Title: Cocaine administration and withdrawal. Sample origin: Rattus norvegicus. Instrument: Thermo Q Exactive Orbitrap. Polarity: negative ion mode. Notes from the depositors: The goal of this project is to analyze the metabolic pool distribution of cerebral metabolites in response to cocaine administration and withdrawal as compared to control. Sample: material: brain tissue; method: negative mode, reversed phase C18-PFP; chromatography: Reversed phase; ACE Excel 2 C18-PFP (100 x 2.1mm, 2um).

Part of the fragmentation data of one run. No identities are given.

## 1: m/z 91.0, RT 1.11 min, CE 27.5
TOP, above 50% of base peak: [91.0]
MID, 5-20%: [89.0 / 71.0 / 58.9]

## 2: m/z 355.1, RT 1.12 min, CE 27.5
TOP, above 50% of base peak: [311.1]
HIGH, 20-50%: [293.0]
LOW, below 5%: [312.2 / 201.1]

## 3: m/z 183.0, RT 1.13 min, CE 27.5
TOP, above 50% of base peak: [164.9]

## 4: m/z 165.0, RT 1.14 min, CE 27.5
TOP, above 50% of base peak: [164.9 / 136.9]
MID, 5-20%: [149.0 / 121.0]
LOW, below 5%: [138.1]

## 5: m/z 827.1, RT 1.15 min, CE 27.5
TOP, above 50% of base peak: [749.1 / 665.1 / 503.1]
HIGH, 20-50%: [809.3 / 586.9 / 545.4 / 485.3]
MID, 5-20%: [808.7 / 767.1 / 707.3 / 647.2 / 605.2 / 604.6 / 443.0 / 383.1 / 341.0]
LOW, below 5%: [765.1 / 569.6 / 543.4 / 502.2]

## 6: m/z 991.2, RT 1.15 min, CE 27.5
TOP, above 50% of base peak: [828.1 / 485.2]
HIGH, 20-50%: [912.1 / 827.3 / 750.1 / 666.0 / 664.9 / 486.2]
MID, 5-20%: [930.2 / 911.3 / 870.4 / 768.0 / 749.3 / 708.2 / 606.1 / 605.0 / 383.2]
LOW, below 5%: [829.1 / 767.0 / 707.3 / 384.2]

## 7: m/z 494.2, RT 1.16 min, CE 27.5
TOP, above 50% of base peak: [485.3 / 463.9 / 455.0 / 434.2 / 161.1]
HIGH, 20-50%: [449.2]
MID, 5-20%: [476.2 / 455.7 / 450.4 / 413.1 / 406.3 / 329.1 / 290.2 / 278.1 / 275.9 / 271.8 / 267.9 / 221.0 / 142.9]
LOW, below 5%: [395.9 / 383.3 / 323.0 / 297.1 / 277.3 / 239.1 / 218.1 / 216.8 / 165.0]

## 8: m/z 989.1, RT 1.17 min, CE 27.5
TOP, above 50% of base peak: [827.0 / 665.1 / 485.2]
HIGH, 20-50%: [911.0 / 749.0]
MID, 5-20%: [929.1 / 869.2 / 767.1 / 707.2 / 605.2 / 545.2 / 503.0 / 383.2]
LOW, below 5%: [971.2 / 647.1 / 604.5 / 587.1]

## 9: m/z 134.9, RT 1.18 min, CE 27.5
TOP, above 50% of base peak: [134.9]
LOW, below 5%: [92.0 / 91.1]

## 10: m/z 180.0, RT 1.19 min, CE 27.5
TOP, above 50% of base peak: [162.9]
HIGH, 20-50%: [180.1]
MID, 5-20%: [136.0 / 119.0 / 93.0]

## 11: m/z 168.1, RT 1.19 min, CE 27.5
TOP, above 50% of base peak: [148.0 / 124.0]
LOW, below 5%: [149.0 / 118.1]

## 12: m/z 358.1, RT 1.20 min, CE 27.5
TOP, above 50% of base peak: [278.1]
HIGH, 20-50%: [276.0]
MID, 5-20%: [279.2 / 277.1]
LOW, below 5%: [298.0 / 261.1 / 233.1 / 196.1 / 162.0]

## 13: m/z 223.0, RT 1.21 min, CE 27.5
TOP, above 50% of base peak: [206.1]
HIGH, 20-50%: [205.2]

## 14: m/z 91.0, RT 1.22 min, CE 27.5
TOP, above 50% of base peak: [91.0]
MID, 5-20%: [71.0 / 59.1]
LOW, below 5%: [89.0]

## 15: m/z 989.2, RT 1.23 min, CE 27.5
TOP, above 50% of base peak: [827.0 / 665.2 / 485.1]
HIGH, 20-50%: [911.2 / 749.0 / 605.1]
MID, 5-20%: [929.1 / 869.2 / 766.9 / 707.2 / 664.6 / 503.0 / 383.2]
LOW, below 5%: [647.1 / 587.0 / 545.3 / 340.9]

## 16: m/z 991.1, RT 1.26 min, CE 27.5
TOP, above 50% of base peak: [828.1 / 666.0]
HIGH, 20-50%: [912.1 / 827.2 / 750.1 / 665.0 / 606.1 / 486.2 / 485.2]
MID, 5-20%: [930.1 / 911.3 / 870.2 / 768.0 / 749.2 / 708.3 / 648.2 / 605.0 / 545.3 / 504.1 / 503.0 / 383.2]
LOW, below 5%: [929.4 / 767.0 / 707.3 / 647.1 / 575.9 / 574.8 / 546.4]

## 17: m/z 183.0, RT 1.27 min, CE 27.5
TOP, above 50% of base peak: [165.0]
LOW, below 5%: [139.0]

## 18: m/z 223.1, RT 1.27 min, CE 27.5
TOP, above 50% of base peak: [205.9]
HIGH, 20-50%: [205.0]

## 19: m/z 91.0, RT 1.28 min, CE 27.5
TOP, above 50% of base peak: [91.0]
MID, 5-20%: [88.9 / 71.0 / 58.9]

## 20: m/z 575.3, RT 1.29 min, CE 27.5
TOP, above 50% of base peak: [536.2]
HIGH, 20-50%: [545.2 / 515.3 / 494.2]
MID, 5-20%: [558.3 / 557.1 / 556.4 / 461.0 / 434.2 / 351.3]
LOW, below 5%: [548.9 / 539.2 / 537.2 / 458.0 / 335.0 / 250.1 / 218.0]

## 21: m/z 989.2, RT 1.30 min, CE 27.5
TOP, above 50% of base peak: [827.0 / 665.2]
HIGH, 20-50%: [971.1 / 911.2 / 748.9 / 605.0 / 503.0]
MID, 5-20%: [929.0 / 869.3 / 767.2 / 707.4 / 647.2 / 575.0 / 545.2 / 485.2]
LOW, below 5%: [766.5 / 587.3 / 574.4 / 383.1 / 341.3 / 340.6]

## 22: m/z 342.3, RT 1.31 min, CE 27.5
TOP, above 50% of base peak: [227.0]
HIGH, 20-50%: [226.1]
MID, 5-20%: [298.1 / 228.2]
LOW, below 5%: [324.1 / 297.1 / 132.1]

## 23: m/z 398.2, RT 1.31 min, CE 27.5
TOP, above 50% of base peak: [218.0]
MID, 5-20%: [219.1]
LOW, below 5%: [355.0 / 175.0]

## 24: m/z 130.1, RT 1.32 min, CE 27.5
TOP, above 50% of base peak: [130.1]

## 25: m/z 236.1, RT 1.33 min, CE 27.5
TOP, above 50% of base peak: [192.0]

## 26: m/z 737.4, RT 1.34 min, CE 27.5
TOP, above 50% of base peak: [707.1 / 698.2 / 677.3 / 656.1]
MID, 5-20%: [656.8 / 626.1 / 617.2 / 596.2 / 575.2]
LOW, below 5%: [657.8 / 536.3]

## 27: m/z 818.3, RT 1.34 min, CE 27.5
TOP, above 50% of base peak: [779.3 / 758.2 / 737.1]
HIGH, 20-50%: [788.2 / 698.2 / 656.2]
MID, 5-20%: [707.1 / 677.4 / 626.1 / 617.3]
LOW, below 5%: [779.9 / 656.9 / 485.1]

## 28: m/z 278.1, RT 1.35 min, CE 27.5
TOP, above 50% of base peak: [188.0]
HIGH, 20-50%: [230.1]
MID, 5-20%: [260.0 / 218.0 / 160.9 / 158.0 / 116.0 / 101.0]
LOW, below 5%: [200.1]

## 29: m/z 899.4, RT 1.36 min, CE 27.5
TOP, above 50% of base peak: [860.3 / 839.4 / 818.3]
HIGH, 20-50%: [869.3 / 779.2 / 758.3 / 737.2]
MID, 5-20%: [788.3 / 737.9 / 707.3 / 698.2 / 647.2]
LOW, below 5%: [827.1 / 820.6 / 819.5 / 485.2]

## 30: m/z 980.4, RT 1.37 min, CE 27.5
TOP, above 50% of base peak: [899.3]
HIGH, 20-50%: [941.4 / 920.6 / 839.5 / 818.2]
MID, 5-20%: [950.4 / 869.3 / 860.9 / 860.2 / 818.9 / 779.4]
LOW, below 5%: [904.6 / 890.7 / 826.9 / 808.9 / 788.1 / 728.3 / 707.2 / 665.1 / 647.3 / 485.0]
